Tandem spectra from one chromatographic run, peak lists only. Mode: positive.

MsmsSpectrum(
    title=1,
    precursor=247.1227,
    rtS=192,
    MZ=[70.015,84.992,91.010,100.033,103.012,105.028,110.031,112.994,117.031,118.029,120.041,121.044,130.028,131.010,156.055,174.098,175.101,184.034,184.084,186.901,188.894,219.125],
    ab=[4,6,8,5,14,9,6,22,7,6,100,12,7,5,12,60,8,4,5,4,4,7]
)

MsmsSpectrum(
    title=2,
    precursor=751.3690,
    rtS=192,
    MZ=[136.040,166.055,169.102,197.101,209.066,217.110,229.131,233.107,245.107,261.104,263.120,264.122,326.158,342.169,360.182,374.163,392.173,461.234,489.228,490.234,588.304,751.373],
    ab=[21,21,17,22,15,16,26,33,13,67,77,15,61,12,48,18,15,29,97,29,12,100]
)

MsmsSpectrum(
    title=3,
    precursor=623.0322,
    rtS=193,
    MZ=[120.041,229.132,263.119,289.926,326.193,331.940,351.947,353.944,393.961,413.968,415.964,455.981,457.980,475.987,477.984,540.004,541.008,558.015,623.033],
    ab=[5,9,4,5,6,7,7,4,15,10,11,13,5,18,27,84,11,33,100]
)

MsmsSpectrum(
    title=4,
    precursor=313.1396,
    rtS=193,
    MZ=[84.032,86.049,98.932,103.011,104.991,110.030,120.041,121.045,130.028,132.007,146.026,149.025,157.044,158.027,175.057,194.973],
    ab=[5,8,4,6,12,8,100,9,7,3,4,40,4,6,7,9]
)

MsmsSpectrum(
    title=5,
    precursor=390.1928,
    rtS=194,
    MZ=[83.997,86.049,110.029,120.041,121.043,129.028,130.027,131.013,136.038,148.990,149.027,166.055,167.058,197.101],
    ab=[12,19,4,100,6,17,4,4,16,8,5,30,4,41]
)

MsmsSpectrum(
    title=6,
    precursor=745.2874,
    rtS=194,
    MZ=[120.041,166.055,189.071,229.131,235.085,236.088,245.071,246.073,263.083,274.099,292.114,302.098,303.102,329.136,371.124,389.136,417.132,418.135,518.200,536.211,537.216,564.208],
    ab=[87,8,10,12,91,15,100,13,15,9,16,71,13,14,33,9,44,11,20,46,12,22]
)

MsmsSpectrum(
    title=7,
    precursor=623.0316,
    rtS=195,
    MZ=[229.131,326.195,331.942,351.947,393.961,413.968,415.963,455.980,457.978,475.988,477.985,540.003,541.006,558.015,623.033],
    ab=[4,3,6,4,12,10,9,11,4,14,26,72,7,22,100]
)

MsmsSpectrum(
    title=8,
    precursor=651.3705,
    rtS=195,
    MZ=[70.013,86.050,120.040,136.039,183.120,197.100,211.120,213.101,229.094,229.132,263.122,280.183,308.182,322.163,326.195,330.190,337.090,360.180,409.235,427.248,428.253,649.307],
    ab=[8,18,15,12,16,9,25,9,8,18,8,25,10,34,15,24,26,10,9,100,19,9]
)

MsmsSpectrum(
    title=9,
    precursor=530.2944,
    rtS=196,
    MZ=[70.014,120.041,127.048,155.048,156.051,183.120,217.109,229.132,230.135,284.121,302.135,376.212],
    ab=[9,8,36,52,4,3,3,100,14,7,5,3]
)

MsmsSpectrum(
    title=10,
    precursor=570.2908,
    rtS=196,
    MZ=[70.014,120.042,126.017,167.086,183.084,195.086,211.117,213.098,225.099,229.132,263.120,264.123,308.145,360.181,361.183,362.187],
    ab=[10,3,4,3,7,6,3,3,5,3,96,15,7,100,24,3]
)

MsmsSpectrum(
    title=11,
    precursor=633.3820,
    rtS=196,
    MZ=[86.049,173.099,183.083,187.115,201.097,215.114,217.110,245.107,245.165,258.088,270.126,276.100,284.143,326.193,353.170,361.194,371.182,372.144,389.193,474.287,484.272,633.382],
    ab=[45,27,23,49,38,58,43,25,64,65,32,27,42,46,37,25,69,30,48,32,25,100]
)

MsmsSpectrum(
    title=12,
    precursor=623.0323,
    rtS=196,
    MZ=[289.926,331.940,351.949,360.177,393.960,413.970,415.963,455.980,457.978,475.987,477.984,540.004,541.006,558.014,623.032],
    ab=[4,7,5,4,14,12,11,12,5,16,24,76,8,23,100]
)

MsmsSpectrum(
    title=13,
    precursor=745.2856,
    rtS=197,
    MZ=[120.041,121.044,136.039,182.052,235.085,236.088,245.071,246.073,263.083,274.100,292.111,302.097,303.100,329.135,371.123,389.137,417.132,418.134,518.201,536.211,537.213,564.207],
    ab=[79,9,12,12,86,11,100,20,11,9,16,57,10,16,38,10,60,16,17,47,15,19]
)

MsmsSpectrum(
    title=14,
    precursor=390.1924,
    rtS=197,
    MZ=[83.996,86.050,91.007,107.007,110.030,119.009,120.041,121.044,129.029,130.026,132.044,136.040,148.989,165.023,166.056,175.056,197.103,231.091,277.032,375.085,376.074,383.093],
    ab=[7,14,6,6,7,8,100,5,10,5,5,49,16,6,15,8,18,7,12,8,5,7]
)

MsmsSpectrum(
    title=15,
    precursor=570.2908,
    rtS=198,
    MZ=[70.014,126.017,167.088,183.084,195.085,213.099,225.100,263.120,264.123,308.145,360.181,361.183,362.188],
    ab=[12,7,3,6,5,3,5,99,16,7,100,23,4]
)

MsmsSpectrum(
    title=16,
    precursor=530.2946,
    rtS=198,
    MZ=[70.014,120.041,127.049,128.052,155.049,156.050,217.109,229.132,230.134,274.136,284.121,302.134,376.214],
    ab=[8,11,34,3,56,5,5,100,18,3,8,6,3]
)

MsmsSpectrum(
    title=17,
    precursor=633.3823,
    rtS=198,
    MZ=[70.014,86.049,116.031,173.098,187.116,201.097,215.114,217.109,229.132,245.108,245.164,247.086,258.089,263.120,270.127,284.144,326.194,360.181,371.183,372.146,389.195,633.384],
    ab=[19,30,22,19,25,30,27,100,24,52,34,18,36,22,22,21,62,38,41,55,28,43]
)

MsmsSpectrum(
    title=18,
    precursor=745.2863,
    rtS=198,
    MZ=[120.042,182.052,229.132,235.086,236.090,245.071,246.074,263.083,274.100,292.113,302.097,303.099,329.136,360.180,371.124,372.127,417.132,418.137,518.200,536.212,537.214,564.209],
    ab=[77,12,11,73,10,100,21,16,11,14,56,9,12,13,32,10,51,14,11,51,17,18]
)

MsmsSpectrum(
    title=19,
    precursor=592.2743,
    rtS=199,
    MZ=[70.014,86.050,110.030,120.042,136.038,170.029,173.062,175.089,229.132,235.084,263.121,312.177,330.131,336.142,348.141,360.180,361.151,382.163,383.168,445.200,446.203,592.274],
    ab=[3,3,4,6,3,3,2,2,3,4,6,2,2,2,6,5,3,9,2,44,10,100]
)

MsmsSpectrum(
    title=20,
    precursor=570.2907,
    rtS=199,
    MZ=[70.014,86.050,126.016,183.084,195.085,211.120,213.100,225.100,229.132,263.120,264.123,308.147,360.181,361.184,362.185,459.215],
    ab=[11,3,6,7,5,3,4,5,4,100,15,6,98,23,3,6]
)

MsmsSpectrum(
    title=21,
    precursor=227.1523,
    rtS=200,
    MZ=[69.019,71.994,83.996,84.035,84.990,86.049,93.984,97.019,98.052,112.994,114.008,114.052,126.054,130.026,154.126,155.129,162.987,181.047,182.128,199.152,200.155,227.150],
    ab=[7,13,4,10,4,100,5,6,14,6,4,46,8,7,93,13,6,8,15,9,4,9]
)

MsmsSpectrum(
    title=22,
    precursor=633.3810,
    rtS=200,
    MZ=[70.014,86.049,116.030,169.102,183.120,197.102,211.119,215.114,217.109,229.132,245.106,245.166,258.089,263.120,284.143,326.194,360.180,371.182,372.144,389.197,631.341,633.379],
    ab=[27,32,29,27,34,44,52,29,97,36,52,22,24,24,22,100,36,25,37,21,39,30]
)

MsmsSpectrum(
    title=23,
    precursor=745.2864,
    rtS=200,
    MZ=[120.041,121.044,166.055,173.061,182.053,229.132,235.084,245.070,245.106,263.119,302.099,303.102,326.196,329.133,360.181,371.127,417.131,418.133,536.217,537.213,564.213,743.401],
    ab=[100,13,13,12,11,28,65,63,13,17,38,16,15,14,20,15,51,14,39,13,14,18]
)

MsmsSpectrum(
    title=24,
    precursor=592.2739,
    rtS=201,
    MZ=[70.013,116.031,120.041,129.065,155.049,170.027,201.097,207.087,229.094,229.133,263.118,314.157,326.195,330.131,348.138,361.150,382.164,445.199,446.202,548.278,590.316,592.273],
    ab=[5,4,8,10,4,6,6,5,4,6,5,3,4,4,10,6,8,45,8,4,3,100]
)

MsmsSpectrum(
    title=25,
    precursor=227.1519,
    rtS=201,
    MZ=[71.994,86.049,87.052,98.053,112.070,112.994,113.998,114.050,115.055,126.052,154.028,154.126,155.127,181.046,182.053,182.126,183.061,183.129,199.155,214.031,225.111,227.151],
    ab=[40,99,10,19,6,13,5,85,6,5,6,100,5,7,18,57,6,7,24,35,7,25]
)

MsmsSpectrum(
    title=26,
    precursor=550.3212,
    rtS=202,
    MZ=[70.014,120.040,126.016,183.122,195.085,197.100,225.101,229.131,230.135,239.117,322.162,326.193,327.195,328.199,361.154],
    ab=[11,3,5,3,3,7,3,100,12,6,5,97,19,4,4]
)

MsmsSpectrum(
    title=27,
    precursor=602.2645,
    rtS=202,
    MZ=[70.014,86.050,116.030,120.040,167.049,201.097,215.059,217.109,218.114,229.095,229.132,243.058,243.112,245.107,246.111,257.075,263.120,333.079,340.121,341.122,360.181,459.201],
    ab=[18,6,25,8,16,6,5,100,16,10,6,8,9,42,7,6,17,5,38,6,18,6]
)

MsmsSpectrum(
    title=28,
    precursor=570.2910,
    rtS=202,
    MZ=[70.014,116.031,126.016,129.066,166.055,183.082,183.120,195.082,197.102,211.119,217.108,225.099,229.131,263.119,264.122,326.192,348.178,360.181,361.183,362.160,459.215,460.219],
    ab=[19,6,8,7,7,10,7,7,7,6,7,6,18,100,24,10,13,93,26,11,77,9]
)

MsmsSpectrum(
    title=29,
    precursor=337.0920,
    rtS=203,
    MZ=[84.033,86.049,105.027,110.029,120.042,129.064,130.026,138.030,169.044,179.933,188.115,197.946,215.962,216.115,233.143,244.145,261.140,262.139,274.957,292.965,335.114,337.089],
    ab=[23,23,12,46,100,16,12,9,10,11,28,12,26,23,20,10,53,10,15,12,13,35]
)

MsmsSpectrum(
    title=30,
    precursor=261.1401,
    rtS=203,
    MZ=[86.050,91.009,98.931,103.011,105.027,112.994,114.002,114.050,116.946,120.041,121.044,132.043,134.960,170.075,188.116,216.113],
    ab=[4,4,5,12,7,9,5,7,4,100,9,8,4,3,20,7]
)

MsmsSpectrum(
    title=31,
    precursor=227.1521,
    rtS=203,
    MZ=[71.992,86.049,91.006,98.052,114.051,126.051,130.027,154.030,154.125,155.130,164.112,177.043,181.046,181.070,182.056,182.126,183.058,199.154,213.023,214.032,225.116,227.156],
    ab=[8,53,6,11,35,5,6,9,31,6,5,7,13,7,49,18,14,7,10,100,16,7]
)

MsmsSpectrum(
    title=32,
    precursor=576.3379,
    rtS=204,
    MZ=[86.050,116.030,120.041,121.045,149.026,173.099,183.084,201.096,207.088,229.133,233.142,235.087,261.140,330.168,331.171,348.180,349.184,433.274,434.278,461.270,573.308,574.313],
    ab=[11,13,100,12,3,9,11,18,7,15,12,12,6,58,12,25,4,10,5,10,18,11]
)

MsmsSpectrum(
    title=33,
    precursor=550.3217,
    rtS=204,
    MZ=[70.014,86.050,116.030,183.120,184.123,197.101,211.120,212.122,225.100,229.132,230.135,239.116,322.162,323.165,324.214,326.193,327.194,407.257,435.254],
    ab=[20,6,18,64,9,12,50,4,8,100,8,14,54,11,5,46,7,6,4]
)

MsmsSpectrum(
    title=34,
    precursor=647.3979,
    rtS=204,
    MZ=[86.050,116.029,120.041,171.046,187.115,189.060,197.102,215.115,229.131,245.165,272.108,284.142,302.157,326.194,337.092,346.219,367.185,385.199,403.211,488.302,498.291,647.401],
    ab=[55,29,31,28,85,25,36,83,35,50,70,72,32,25,42,24,39,48,36,30,30,100]
)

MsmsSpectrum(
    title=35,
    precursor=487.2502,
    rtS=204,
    MZ=[70.014,86.050,110.030,116.030,120.041,130.028,132.043,169.102,183.080,185.098,197.102,201.113,213.098,227.151,229.133,231.089,233.142,254.998,257.113,261.139,262.143,263.119],
    ab=[32,68,22,100,99,12,26,13,13,13,22,17,14,31,45,42,13,14,13,53,20,13]
)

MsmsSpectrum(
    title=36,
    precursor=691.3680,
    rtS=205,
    MZ=[86.049,116.030,120.042,183.084,201.097,207.087,229.095,229.132,235.085,298.124,299.126,303.154,316.136,348.180,417.205,435.216,445.201,463.212,548.306,558.293,576.303,577.307],
    ab=[20,22,28,28,72,30,68,33,46,100,17,14,78,21,25,28,45,43,31,14,43,15]
)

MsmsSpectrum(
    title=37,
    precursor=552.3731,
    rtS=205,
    MZ=[70.014,86.049,116.030,183.121,184.124,211.119,212.122,229.132,230.134,322.162,324.214,326.195,342.226,439.285,552.375],
    ab=[10,6,3,39,5,48,6,100,13,10,10,4,6,4,12]
)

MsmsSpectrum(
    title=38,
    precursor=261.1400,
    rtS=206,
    MZ=[86.050,91.008,98.931,103.011,105.027,112.993,114.050,116.946,120.041,121.045,132.043,134.960,170.073,188.116,216.114],
    ab=[6,4,12,14,11,7,7,12,100,8,9,6,5,24,8]
)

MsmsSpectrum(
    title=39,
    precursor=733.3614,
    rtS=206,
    MZ=[70.014,116.030,120.042,136.039,183.122,211.120,217.109,218.113,245.107,246.109,261.104,263.120,328.154,360.180,361.185,374.162,380.184,443.221,471.218,523.252,590.296,618.300],
    ab=[10,11,7,38,6,7,100,14,65,10,11,16,5,43,12,9,10,6,15,11,7,5]
)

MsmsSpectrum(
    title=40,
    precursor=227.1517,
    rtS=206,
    MZ=[83.013,98.933,104.993,110.028,130.029,154.032,154.126,162.989,171.058,172.999,181.048,181.108,182.054,182.121,183.060,186.902,198.046,214.031,215.031,225.115],
    ab=[5,5,5,6,14,13,6,5,4,5,9,5,25,5,7,5,6,100,5,8]
)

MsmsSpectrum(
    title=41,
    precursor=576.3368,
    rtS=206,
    MZ=[86.050,116.030,120.041,121.045,201.097,207.087,229.133,233.144,235.086,261.139,263.120,320.148,330.167,331.174,348.179,349.180,364.210,433.273,461.266,462.270,573.306,574.354],
    ab=[12,15,100,12,19,10,19,13,9,5,7,6,51,9,27,6,6,9,34,9,21,59]
)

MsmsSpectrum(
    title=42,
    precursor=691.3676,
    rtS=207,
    MZ=[116.031,120.041,183.084,201.097,207.087,229.095,229.132,233.143,235.085,298.123,299.126,303.156,316.135,348.179,417.205,435.215,445.202,446.203,463.212,530.294,548.305,576.302],
    ab=[25,33,27,76,38,55,39,15,40,100,15,16,74,23,31,38,52,16,49,15,41,50]
)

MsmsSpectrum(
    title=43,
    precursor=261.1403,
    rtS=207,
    MZ=[86.050,91.010,98.931,103.011,105.027,110.032,112.996,116.946,120.040,121.042,130.025,132.042,134.960,144.008,152.973,182.981,185.966,188.116,194.991,200.990,216.112,261.141],
    ab=[14,8,41,11,7,5,6,49,100,5,7,6,29,5,16,5,13,47,11,7,9,5]
)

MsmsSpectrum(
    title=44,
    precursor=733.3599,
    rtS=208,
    MZ=[116.031,120.041,136.039,183.083,184.047,211.120,217.109,218.112,229.133,233.104,245.107,246.112,261.104,263.119,328.155,360.181,361.183,374.164,471.218,472.216,523.252,590.297],
    ab=[14,20,44,9,8,16,100,16,8,9,80,12,16,26,8,57,11,9,18,11,22,11]
)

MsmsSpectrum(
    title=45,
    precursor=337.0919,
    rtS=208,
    MZ=[70.014,84.034,91.010,101.908,107.006,110.031,116.944,120.041,122.054,130.027,131.030,155.948,157.042,170.030,175.053,197.948,203.057,215.960,217.957,274.954,292.970,337.092],
    ab=[6,8,7,8,5,15,6,7,5,100,54,7,8,8,6,14,5,19,5,5,11,20]
)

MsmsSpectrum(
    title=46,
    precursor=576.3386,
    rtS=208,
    MZ=[86.049,116.030,120.041,130.029,170.031,184.047,201.101,229.132,233.141,235.088,263.120,330.167,331.170,337.093,348.177,364.212,433.274,461.231,461.264,462.268,573.307,574.351],
    ab=[24,17,92,13,23,21,15,23,11,12,18,45,13,14,13,12,16,29,49,18,18,100]
)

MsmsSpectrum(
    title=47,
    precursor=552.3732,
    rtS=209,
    MZ=[70.014,86.049,126.017,183.120,184.123,211.119,212.121,229.132,230.134,306.203,324.214,342.225,439.284,552.373],
    ab=[10,6,3,36,5,52,8,100,12,4,9,4,4,10]
)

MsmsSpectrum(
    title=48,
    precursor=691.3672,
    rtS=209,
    MZ=[86.049,116.031,120.041,155.086,183.084,201.097,207.088,229.095,229.131,235.086,298.124,303.154,316.136,348.183,417.207,435.217,445.203,463.216,464.215,548.306,576.300,577.301],
    ab=[34,36,32,22,45,66,40,84,56,40,100,21,95,23,32,49,48,39,23,50,54,19]
)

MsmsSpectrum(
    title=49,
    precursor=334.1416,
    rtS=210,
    MZ=[70.015,84.034,104.991,120.042,130.027,131.030,134.959,144.011,149.026,150.030,159.061,170.034,179.936,194.971,197.947,215.962,274.947,277.121,292.968],
    ab=[4,3,19,6,100,11,6,4,63,8,4,3,4,7,5,10,3,3,5]
)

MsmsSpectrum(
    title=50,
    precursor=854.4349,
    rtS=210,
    MZ=[136.039,201.097,229.131,235.085,279.080,298.124,316.136,348.179,392.172,445.201,461.198,463.213,479.206,576.302,598.285,608.275,626.282,711.373,721.357,739.371,740.375,854.436],
    ab=[36,22,27,41,26,28,31,43,35,30,27,32,24,29,30,34,47,44,28,73,37,100]
)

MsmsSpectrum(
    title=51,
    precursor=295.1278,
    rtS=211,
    MZ=[91.008,103.011,112.994,120.041,121.045,130.027,131.035,148.040,222.104,223.106],
    ab=[4,7,14,100,9,16,7,4,15,4]
)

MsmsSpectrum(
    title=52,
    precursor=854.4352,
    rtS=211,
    MZ=[136.038,201.097,229.132,235.085,279.078,298.124,316.136,348.181,392.172,445.201,461.200,463.211,479.208,576.302,598.288,608.272,626.283,711.375,712.378,721.357,739.368,854.435],
    ab=[37,32,31,40,40,41,42,47,30,44,27,36,36,38,41,33,43,59,36,38,77,100]
)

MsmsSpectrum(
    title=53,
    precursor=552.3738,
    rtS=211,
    MZ=[70.015,86.049,110.029,126.017,183.120,184.123,211.120,212.121,229.132,230.135,306.198,324.214,342.227,421.273,439.284,552.370],
    ab=[12,11,3,4,38,5,47,7,100,14,4,10,7,4,5,11]
)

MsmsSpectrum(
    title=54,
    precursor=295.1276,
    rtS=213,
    MZ=[91.008,98.932,103.010,112.993,116.946,120.041,121.045,130.028,131.036,134.959,148.041,194.971,205.074,222.105,223.107],
    ab=[6,5,7,9,6,100,9,13,5,4,4,4,4,13,3]
)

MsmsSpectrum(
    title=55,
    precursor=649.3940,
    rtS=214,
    MZ=[70.015,86.049,116.032,120.043,136.038,155.049,156.046,170.027,183.121,184.045,184.123,185.065,211.119,212.123,229.131,230.134,324.177,324.219,326.193,337.091,338.094,421.235],
    ab=[10,15,13,17,11,8,7,9,66,8,11,7,63,8,36,13,14,10,32,100,16,26]
)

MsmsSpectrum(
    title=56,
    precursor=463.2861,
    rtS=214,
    MZ=[86.050,120.041,121.045,132.065,157.100,185.101,203.114,233.142,234.146,261.140],
    ab=[27,100,8,14,9,5,15,56,11,18]
)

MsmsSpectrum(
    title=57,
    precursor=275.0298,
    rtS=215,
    MZ=[98.931,110.031,116.008,116.946,131.973,134.960,144.009,145.013,152.971,194.974],
    ab=[8,3,5,11,5,6,100,15,3,6]
)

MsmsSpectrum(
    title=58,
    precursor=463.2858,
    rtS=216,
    MZ=[86.049,110.030,120.041,121.046,132.065,157.100,185.100,203.113,233.142,234.145,261.141,262.143],
    ab=[26,3,100,7,12,14,5,15,51,9,17,4]
)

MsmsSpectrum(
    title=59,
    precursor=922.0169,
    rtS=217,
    MZ=[70.014,175.090,189.062,226.097,229.131,270.123,360.173,430.181,462.263,463.264,465.157,516.291,538.273,554.236,555.254,560.259,561.268,562.254,572.260,576.301,768.348,922.016],
    ab=[2,2,3,2,3,3,3,2,6,4,2,3,3,9,5,17,4,3,2,3,2,100]
)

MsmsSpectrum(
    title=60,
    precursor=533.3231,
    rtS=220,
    MZ=[125.983,147.971,208.041,209.108,211.119,227.091,227.120,227.156,228.121,229.130,255.095,256.094,306.201,319.227,337.240,338.242,462.262,463.263,464.258,480.275,484.243,502.259],
    ab=[10,10,6,6,4,4,10,6,5,8,5,6,8,15,43,11,100,30,8,11,6,7]
)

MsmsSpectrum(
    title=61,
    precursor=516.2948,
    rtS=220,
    MZ=[125.984,159.085,185.103,199.121,208.038,209.107,211.122,213.137,225.138,227.120,227.156,229.136,241.173,248.072,295.225,319.228,320.233,337.239,338.244,462.261,463.266,464.262],
    ab=[35,14,7,12,24,12,6,18,5,26,13,6,6,6,6,23,7,67,18,100,31,9]
)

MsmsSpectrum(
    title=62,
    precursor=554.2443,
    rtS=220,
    MZ=[86.050,129.066,147.969,183.120,211.118,229.130,377.234,395.246,413.254,438.157,484.242,500.213,502.257,503.252,518.218,520.264,536.236,537.236,538.270,551.247,552.257,554.243],
    ab=[2,1,4,1,1,1,1,2,3,1,3,1,4,1,2,3,6,3,1,2,1,100]
)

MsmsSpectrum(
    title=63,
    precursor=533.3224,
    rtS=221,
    MZ=[125.984,129.065,147.969,199.122,208.037,213.141,227.120,227.156,229.134,243.153,319.229,337.239,338.242,352.147,395.245,413.255,462.261,463.264,464.259,480.274,484.238,502.255],
    ab=[9,5,12,7,8,5,12,5,7,5,12,44,11,6,6,7,100,36,10,13,6,5]
)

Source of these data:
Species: Photobacterium galatheae
MS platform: impact HD
Preparation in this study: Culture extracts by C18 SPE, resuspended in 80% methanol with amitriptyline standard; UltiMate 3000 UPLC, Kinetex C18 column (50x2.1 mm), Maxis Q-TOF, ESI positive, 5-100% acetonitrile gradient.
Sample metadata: medium: DSMZ medium 1; strain: DSM 100496; setting: growth temperature 30 C; extract: methanol
Study: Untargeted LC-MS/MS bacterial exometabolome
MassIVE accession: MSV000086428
